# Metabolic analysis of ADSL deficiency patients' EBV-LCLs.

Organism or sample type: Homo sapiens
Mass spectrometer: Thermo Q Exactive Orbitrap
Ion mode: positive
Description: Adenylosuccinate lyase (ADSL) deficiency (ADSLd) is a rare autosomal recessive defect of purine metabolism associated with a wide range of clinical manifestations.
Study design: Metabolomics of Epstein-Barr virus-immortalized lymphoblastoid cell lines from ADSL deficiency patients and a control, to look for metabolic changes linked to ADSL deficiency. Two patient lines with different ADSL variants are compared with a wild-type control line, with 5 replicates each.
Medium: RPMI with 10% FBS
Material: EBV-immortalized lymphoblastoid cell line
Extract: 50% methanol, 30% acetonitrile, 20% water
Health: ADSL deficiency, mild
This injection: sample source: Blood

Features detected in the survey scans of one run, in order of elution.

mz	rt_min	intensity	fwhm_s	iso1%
156.102	10.55	1.4e5	13	-
251.054	10.55	1.4e5	10	-
152.071	10.55	1.4e5	15	-
142.123	10.55	1.3e5	16	-
217.118	10.55	1.3e5	16	-
222.170	10.55	1.2e5	10	-
278.125	10.55	1.0e5	9	-
220.182	10.55	1.0e5	14	-
154.086	10.55	9.9e4	13	-
180.102	10.55	9.8e4	15	-
167.107	10.55	9.1e4	11	-
87.092	10.55	9.0e4	14	-
426.048	10.57	6.7e5	11	-
233.915	10.57	5.1e5	21	-
103.955	10.57	3.1e5	9	-
637.134	10.57	2.8e5	10	21
261.121	10.57	2.7e5	14	-
276.196	10.57	2.4e5	24	-
173.092	10.57	2.3e5	6	-
239.149	10.57	2.3e5	25	-
256.166	10.57	2.2e5	18	-
149.117	10.57	1.8e5	26	-
342.202	10.57	1.6e5	11	-
248.170	10.57	1.5e5	11	-
185.092	10.57	1.4e5	18	-
216.123	10.57	1.3e5	9	-
655.153	10.57	1.3e5	6	-
162.984	10.57	1.3e5	13	-
128.082	10.57	1.2e5	8	-
169.097	10.57	1.2e5	9	-
174.076	10.57	1.2e5	5	-
95.024	10.57	1.1e5	11	-
153.066	10.57	1.1e5	4	-
170.118	10.57	1.1e5	16	-
365.105	10.57	1.1e5	8	-
170.129	10.57	1.1e5	11	-
179.107	10.57	1.1e5	8	-
354.285	10.57	1.0e5	23	-
335.157	10.57	1.0e5	6	-
352.055	10.59	7.5e5	28	-
220.082	10.59	5.9e5	10	-
99.055	10.59	3.3e5	47	-
105.042	10.59	2.4e5	10	-
158.081	10.59	2.3e5	25	-
125.107	10.59	1.9e5	19	-
424.363	10.59	1.7e5	28	-
304.300	10.59	1.4e5	26	-
203.103	10.59	1.3e5	9	-
298.097	10.59	1.2e5	10	-
496.421	10.59	1.1e5	30	-
172.133	10.59	1.1e5	13	-
152.049	10.61	6.1e5	10	-
329.174	10.61	6.0e5	8	-
212.105	10.61	5.6e5	36	-
122.081	10.61	5.0e5	24	-
235.913	10.61	4.6e5	23	-
270.148	10.61	4.5e5	9	-
98.984	10.61	3.1e5	9	-
112.087	10.61	3.0e5	24	-
295.096	10.61	2.5e5	10	-
162.112	10.61	2.1e5	8	-
106.086	10.61	2.1e5	21	-
304.161	10.61	1.9e5	5	-
174.113	10.61	1.7e5	14	-
677.136	10.61	1.6e5	8	-
180.159	10.61	1.5e5	15	-
168.069	10.61	1.4e5	26	-
212.112	10.61	1.3e5	25	-
74.060	10.61	1.2e5	8	-
174.087	10.61	1.2e5	21	-
107.070	10.61	1.2e5	24	-
244.118	10.61	1.1e5	13	-
242.063	10.61	1.0e5	5	-
237.911	10.61	1.0e5	8	-
100.076	10.63	9.0e5	15	-
541.162	10.63	7.1e5	11	-
637.157	10.63	6.6e5	10	21
213.094	10.63	5.7e5	30	-
145.097	10.63	3.4e5	25	-
149.023	10.63	3.1e5	25	-
659.138	10.63	2.8e5	14	-
212.179	10.63	2.4e5	23	-
176.092	10.63	2.3e5	18	-
247.094	10.63	2.2e5	10	-
245.059	10.63	2.1e5	11	-
681.120	10.63	2.1e5	10	-
323.102	10.63	1.8e5	6	-
380.337	10.63	1.6e5	9	-
88.076	10.65	8.6e5	9	-
615.174	10.65	7.7e5	9	18
233.059	10.65	6.6e5	11	-
400.244	10.65	3.9e5	57	-
191.111	10.65	3.8e5	13	-
162.022	10.65	3.0e5	10	-
358.164	10.65	3.0e5	8	-
77.022	10.65	2.9e5	10	-
306.075	10.65	2.5e5	14	-
369.005	10.65	2.0e5	9	-
199.108	10.65	1.9e5	9	-
167.082	10.65	1.8e5	18	-
76.020	10.65	1.4e5	14	-
83.059	10.65	1.2e5	15	-
353.058	10.65	8.7e4	11	-
235.634	10.67	3.0e5	8	-
76.021	10.67	2.5e5	10	-
158.154	10.67	2.4e5	30	-
204.087	10.67	2.3e5	44	-
291.065	10.67	1.9e5	11	-
88.039	10.67	1.6e5	8	-
184.097	10.67	8.9e4	23	-
214.099	10.69	9.5e5	23	21
130.057	10.69	2.5e5	7	-
130.009	10.69	2.1e5	5	-
148.012	10.71	7.1e5	7	-
346.047	10.71	6.8e5	12	-
131.047	10.71	3.4e5	12	-
226.038	10.71	2.0e5	6	-
332.078	10.71	1.2e5	14	-
131.034	10.73	7.9e5	11	-
212.107	10.73	6.9e5	11	-
189.087	10.73	6.4e5	14	-
252.108	10.73	4.9e5	12	-
196.080	10.73	4.4e5	25	-
245.150	10.73	2.6e5	18	-
85.028	10.73	2.2e5	10	-
295.114	10.73	2.0e5	11	-
185.092	10.73	1.1e5	20	-
172.060	10.76	5.9e5	11	-
215.094	10.76	3.6e5	30	-
428.037	10.76	3.2e5	10	-
205.143	10.76	2.8e5	20	-
227.034	10.76	2.7e5	10	-
200.165	10.76	2.6e5	19	-
482.405	10.76	2.6e5	28	-
187.108	10.76	2.2e5	20	-
212.053	10.76	2.1e5	16	-
386.192	10.76	1.7e5	10	-
298.097	10.76	1.2e5	16	-
73.790	10.76	1.1e5	11	-
212.087	10.78	8.3e5	8	-
190.071	10.78	6.6e5	11	-
130.045	10.78	4.8e5	14	-
542.068	10.78	4.7e5	13	48
117.066	10.78	3.0e5	6	-
119.058	10.78	2.9e5	6	-
130.036	10.78	2.7e5	11	-
212.066	10.78	2.5e5	15	-
80.049	10.78	2.1e5	16	-
233.077	10.78	1.9e5	8	-
73.789	10.78	1.0e5	10	-
212.085	10.80	7.6e5	19	-
148.109	10.80	7.1e5	8	-
170.042	10.80	6.2e5	11	-
686.098	10.80	5.4e5	15	-
339.077	10.80	3.0e5	14	-
317.096	10.80	2.3e5	5	-
382.201	10.80	2.1e5	30	-
524.059	10.80	9.3e4	8	-
361.059	10.82	5.6e5	11	-
175.071	10.82	4.0e5	9	-
169.058	10.82	3.4e5	13	-
148.112	10.82	2.2e5	15	-
258.110	10.82	2.1e5	15	-
172.097	10.82	1.8e5	16	-
216.123	10.82	1.8e5	13	-
162.113	10.82	1.7e5	13	-
401.195	10.82	1.7e5	6	-
126.074	10.82	1.5e5	19	-
271.166	10.82	1.5e5	13	-
240.170	10.82	1.3e5	8	-
473.120	10.84	8.7e5	10	17
212.063	10.84	5.1e5	21	-
423.183	10.84	4.5e5	18	-
212.126	10.84	4.0e5	9	-
194.118	10.84	3.8e5	43	-
112.051	10.84	2.9e5	10	-
157.097	10.84	2.6e5	40	-
313.176	10.84	2.0e5	16	-
127.087	10.84	2.0e5	16	-
332.999	10.84	1.9e5	11	-
212.073	10.84	1.6e5	6	-
198.113	10.84	1.4e5	6	-
191.128	10.84	1.2e5	11	-
174.087	10.84	1.2e5	10	-
288.225	10.84	1.2e5	18	-
217.118	10.84	1.2e5	15	-
156.102	10.84	1.2e5	16	-
208.108	10.84	1.1e5	14	-
225.123	10.84	9.8e4	11	-
227.114	10.86	6.4e5	10	-
122.081	10.86	4.9e5	10	-
272.172	10.86	4.3e5	14	-
244.166	10.86	3.2e5	13	-
238.045	10.86	2.4e5	10	-
383.041	10.86	2.2e5	8	-
249.134	10.86	1.7e5	16	-
344.066	10.86	1.6e5	6	-
248.170	10.86	1.3e5	16	-
380.337	10.86	1.3e5	15	-
427.153	10.86	1.3e5	11	-
